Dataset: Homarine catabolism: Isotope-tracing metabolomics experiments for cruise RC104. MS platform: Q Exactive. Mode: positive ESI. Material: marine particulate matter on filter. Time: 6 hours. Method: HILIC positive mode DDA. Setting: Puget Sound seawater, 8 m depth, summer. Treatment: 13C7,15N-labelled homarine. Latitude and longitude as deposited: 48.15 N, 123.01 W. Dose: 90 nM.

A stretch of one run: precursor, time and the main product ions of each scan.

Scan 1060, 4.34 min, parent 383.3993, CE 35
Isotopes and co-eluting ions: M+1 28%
strong (>30%): 128.954 193.134 301.998 313.176
medium (5-30%): 51.894 58.968 85.942 90.039 133.160 144.966 246.161 308.733 323.740 365.209

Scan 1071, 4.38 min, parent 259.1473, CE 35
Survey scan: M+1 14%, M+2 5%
strong (>30%): 114.092 217.159
medium (5-30%): 69.071 111.038 173.132 175.112 189.164 229.161 231.174 241.155

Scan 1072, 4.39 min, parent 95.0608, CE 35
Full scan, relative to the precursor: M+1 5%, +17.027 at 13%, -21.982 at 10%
strong (>30%): 95.061
medium (5-30%): 53.998 54.035 67.055 68.050 72.029
weak (<5%): 73.900

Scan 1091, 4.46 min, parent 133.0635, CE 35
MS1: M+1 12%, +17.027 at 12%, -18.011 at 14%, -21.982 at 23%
strong (>30%): 50.053 65.033 88.022 105.070

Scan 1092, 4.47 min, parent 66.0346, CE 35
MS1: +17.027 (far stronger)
strong (>30%): 66.035
weak (<5%): 56.009

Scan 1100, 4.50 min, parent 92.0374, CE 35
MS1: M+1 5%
strong (>30%): 52.019
medium (5-30%): 61.067 65.027 66.019 79.989 92.037

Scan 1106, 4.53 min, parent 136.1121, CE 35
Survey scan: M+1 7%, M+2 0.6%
strong (>30%): 136.112
weak (<5%): 121.089

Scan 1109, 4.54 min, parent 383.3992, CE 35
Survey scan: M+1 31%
strong (>30%): 193.134 215.102
medium (5-30%): 57.967 68.097 69.070 73.985 74.059 84.105 109.011 128.954 196.170 215.089 278.789 313.176

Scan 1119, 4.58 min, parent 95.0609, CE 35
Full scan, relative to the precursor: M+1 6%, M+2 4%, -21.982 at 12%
strong (>30%): 95.061
medium (5-30%): 53.998 54.035 67.055 68.050 77.993 81.002
weak (<5%): 51.986 74.995

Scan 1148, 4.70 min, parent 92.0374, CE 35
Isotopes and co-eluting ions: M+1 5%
strong (>30%): 52.019
medium (5-30%): 65.027 66.022 70.940 74.061 92.037

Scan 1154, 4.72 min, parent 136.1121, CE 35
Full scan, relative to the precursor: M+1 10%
strong (>30%): 136.112
weak (<5%): 121.089

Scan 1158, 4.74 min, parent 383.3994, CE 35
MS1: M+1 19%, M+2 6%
strong (>30%): 128.954 193.134 313.176
medium (5-30%): 62.016 81.070 152.819 160.848 204.838 226.955 273.149 364.866 365.869

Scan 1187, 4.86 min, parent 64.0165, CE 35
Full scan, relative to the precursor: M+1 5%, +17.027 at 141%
strong (>30%): 51.475 53.967 54.112 64.019

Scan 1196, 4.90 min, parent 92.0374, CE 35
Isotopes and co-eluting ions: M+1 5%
strong (>30%): 52.019
medium (5-30%): 65.027 66.022 84.046 92.038

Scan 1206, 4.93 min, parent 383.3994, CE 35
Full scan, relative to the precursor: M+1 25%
strong (>30%): 128.954 193.134 313.176
medium (5-30%): 67.898 67.900 80.932 133.963 134.943 165.139 173.948 226.974 252.197

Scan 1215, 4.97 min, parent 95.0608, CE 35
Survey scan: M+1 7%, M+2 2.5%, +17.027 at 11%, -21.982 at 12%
strong (>30%): 95.061
medium (5-30%): 53.998 54.035 67.055 68.050 72.029

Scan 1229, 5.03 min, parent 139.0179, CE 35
strong (>30%): 121.040
medium (5-30%): 56.966
weak (<5%): 73.902 93.045

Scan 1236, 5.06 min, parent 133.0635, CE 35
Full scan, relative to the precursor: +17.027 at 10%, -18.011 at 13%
strong (>30%): 72.081 80.929 83.905 133.064

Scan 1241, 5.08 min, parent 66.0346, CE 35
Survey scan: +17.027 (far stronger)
strong (>30%): 66.035
weak (<5%): 53.097 60.727

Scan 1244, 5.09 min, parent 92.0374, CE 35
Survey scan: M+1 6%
strong (>30%): 52.019
medium (5-30%): 65.027 66.022 73.085 92.038

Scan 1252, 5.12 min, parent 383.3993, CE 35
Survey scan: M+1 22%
strong (>30%): 128.954 193.134 313.177
medium (5-30%): 62.983 65.894 67.907 77.023 82.876 120.886 258.324 264.823 315.955

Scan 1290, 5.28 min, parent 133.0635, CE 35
strong (>30%): 60.020 67.896 72.082 88.022 105.071

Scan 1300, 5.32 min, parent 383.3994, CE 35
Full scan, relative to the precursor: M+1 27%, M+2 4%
strong (>30%): 128.954 193.133 218.828 313.176
medium (5-30%): 104.850 145.086 171.166 261.214 273.340 342.828

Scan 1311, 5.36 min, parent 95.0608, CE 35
strong (>30%): 95.061
medium (5-30%): 53.998 54.035 67.055 68.050 72.029 76.932
weak (<5%): 52.904 76.901

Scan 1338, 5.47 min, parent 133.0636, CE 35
strong (>30%): 55.123 65.222 84.275 105.589 109.949

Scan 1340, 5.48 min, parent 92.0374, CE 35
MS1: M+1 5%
strong (>30%): 52.019
medium (5-30%): 50.941 65.027 75.950 77.991 92.037

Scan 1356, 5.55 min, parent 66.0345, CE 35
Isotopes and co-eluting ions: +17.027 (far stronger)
strong (>30%): 66.035
weak (<5%): 57.203 61.902

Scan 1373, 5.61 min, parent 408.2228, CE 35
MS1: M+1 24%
strong (>30%): 73.955 74.047 104.918 192.808 195.123 233.733 277.856 322.910 388.133

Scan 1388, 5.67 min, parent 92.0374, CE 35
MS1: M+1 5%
strong (>30%): 52.019
medium (5-30%): 51.998 65.027 92.037

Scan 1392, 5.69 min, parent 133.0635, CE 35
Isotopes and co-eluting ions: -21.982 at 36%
strong (>30%): 53.931 63.091 72.082 88.022 94.949 96.117 105.070

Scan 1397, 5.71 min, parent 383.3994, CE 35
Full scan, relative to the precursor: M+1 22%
strong (>30%): 193.134 313.176
medium (5-30%): 74.000 106.010 130.148 154.969 158.090 165.138 196.169 273.333 334.047 364.867

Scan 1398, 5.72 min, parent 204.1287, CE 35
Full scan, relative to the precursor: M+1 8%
strong (>30%): 146.076
medium (5-30%): 59.061
weak (<5%): 193.239

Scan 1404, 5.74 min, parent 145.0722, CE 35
strong (>30%): 145.072
medium (5-30%): 100.079 101.055
weak (<5%): 100.086 101.062 101.083 102.059 121.966 130.053 130.060 131.056

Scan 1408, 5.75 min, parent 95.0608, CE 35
strong (>30%): 95.061
medium (5-30%): 53.998 54.035 67.055 68.050 72.029 76.930
weak (<5%): 55.042 61.009 67.050

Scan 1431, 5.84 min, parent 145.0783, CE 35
strong (>30%): 145.079
medium (5-30%): 100.079 101.055 101.062 102.059 130.053
weak (<5%): 100.086 101.083 121.966 130.060 131.057

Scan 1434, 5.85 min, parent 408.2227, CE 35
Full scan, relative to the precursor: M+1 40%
strong (>30%): 58.027 58.912 61.044 74.018 76.920 84.042 322.911

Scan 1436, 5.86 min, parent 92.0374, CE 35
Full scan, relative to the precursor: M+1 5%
strong (>30%): 52.019
medium (5-30%): 65.027 66.022 80.092 92.035 92.038

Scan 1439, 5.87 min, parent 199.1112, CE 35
strong (>30%): 154.053
medium (5-30%): 74.097
weak (<5%): 69.071 100.076

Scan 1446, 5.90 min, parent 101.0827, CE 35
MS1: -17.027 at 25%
strong (>30%): 101.083
weak (<5%): 59.061 84.082

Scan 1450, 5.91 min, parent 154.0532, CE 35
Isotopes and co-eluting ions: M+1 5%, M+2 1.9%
strong (>30%): 154.053
medium (5-30%): 58.066
weak (<5%): 59.074 73.089 127.033

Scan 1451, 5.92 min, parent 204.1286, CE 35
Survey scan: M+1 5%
strong (>30%): 146.076
medium (5-30%): 59.061

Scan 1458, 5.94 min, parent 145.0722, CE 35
strong (>30%): 145.072
medium (5-30%): 101.055
weak (<5%): 100.080 100.086 101.062 101.083 102.059 121.967 130.053 130.060 131.057

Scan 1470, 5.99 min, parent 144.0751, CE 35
strong (>30%): 99.076 100.052 100.080 101.055 129.050
medium (5-30%): 102.059 130.053

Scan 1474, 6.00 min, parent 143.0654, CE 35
strong (>30%): 143.066
medium (5-30%): 100.052
weak (<5%): 98.073 98.079 99.049 99.055 99.076 100.058 101.055 128.047 128.053 129.050

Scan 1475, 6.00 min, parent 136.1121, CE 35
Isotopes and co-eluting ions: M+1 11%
strong (>30%): 136.112
weak (<5%): 121.089

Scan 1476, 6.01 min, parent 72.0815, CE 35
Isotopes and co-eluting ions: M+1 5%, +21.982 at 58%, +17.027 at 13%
strong (>30%): 72.082
medium (5-30%): 55.055 57.058

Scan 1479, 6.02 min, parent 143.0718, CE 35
strong (>30%): 143.072
medium (5-30%): 98.073 99.049 99.055 99.076 100.052 128.047 129.050
weak (<5%): 98.079 100.058 101.055 128.053

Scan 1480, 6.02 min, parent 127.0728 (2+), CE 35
strong (>30%): 127.073
medium (5-30%): 85.052
weak (<5%): 50.173 52.024 65.152 73.594 86.007 86.115 107.303 121.244 158.826 159.353 164.013 225.765

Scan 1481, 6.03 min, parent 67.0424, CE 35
strong (>30%): 55.017 60.920

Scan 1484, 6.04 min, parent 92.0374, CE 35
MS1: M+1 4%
strong (>30%): 52.019
medium (5-30%): 65.027 77.899 77.997 92.037

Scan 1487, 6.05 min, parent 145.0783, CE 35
strong (>30%): 145.079
medium (5-30%): 100.079 101.055 101.062
weak (<5%): 100.086 101.083 102.059 121.966 130.053 130.060 131.057

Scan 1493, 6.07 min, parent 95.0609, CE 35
strong (>30%): 54.035 95.061
medium (5-30%): 53.998 67.055 68.050 72.029
weak (<5%): 53.915 65.059 67.966

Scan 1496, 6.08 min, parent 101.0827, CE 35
strong (>30%): 101.083
weak (<5%): 59.061 74.097

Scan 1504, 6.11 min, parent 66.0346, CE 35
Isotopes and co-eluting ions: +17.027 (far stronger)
strong (>30%): 66.035
weak (<5%): 54.307

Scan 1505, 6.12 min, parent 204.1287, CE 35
strong (>30%): 146.076
medium (5-30%): 59.061

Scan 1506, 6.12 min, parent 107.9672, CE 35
strong (>30%): 67.055 80.050

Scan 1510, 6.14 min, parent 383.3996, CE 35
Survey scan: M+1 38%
strong (>30%): 193.134 313.176
medium (5-30%): 68.066 76.971 100.112 128.954 175.866 190.780 239.275 241.100 264.156 267.779 304.290

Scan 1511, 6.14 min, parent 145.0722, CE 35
strong (>30%): 145.072
medium (5-30%): 100.080 101.055
weak (<5%): 100.086 101.062 101.083 102.059 121.966 130.053 130.060 131.057

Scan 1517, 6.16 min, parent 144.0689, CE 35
strong (>30%): 144.069
weak (<5%): 99.076 100.052 100.080 101.055 129.050 130.053

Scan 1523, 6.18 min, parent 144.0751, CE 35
strong (>30%): 144.075
medium (5-30%): 99.076 99.082 100.052 100.058 101.055
weak (<5%): 100.079 100.086 101.062 102.059 129.050 129.056 130.053
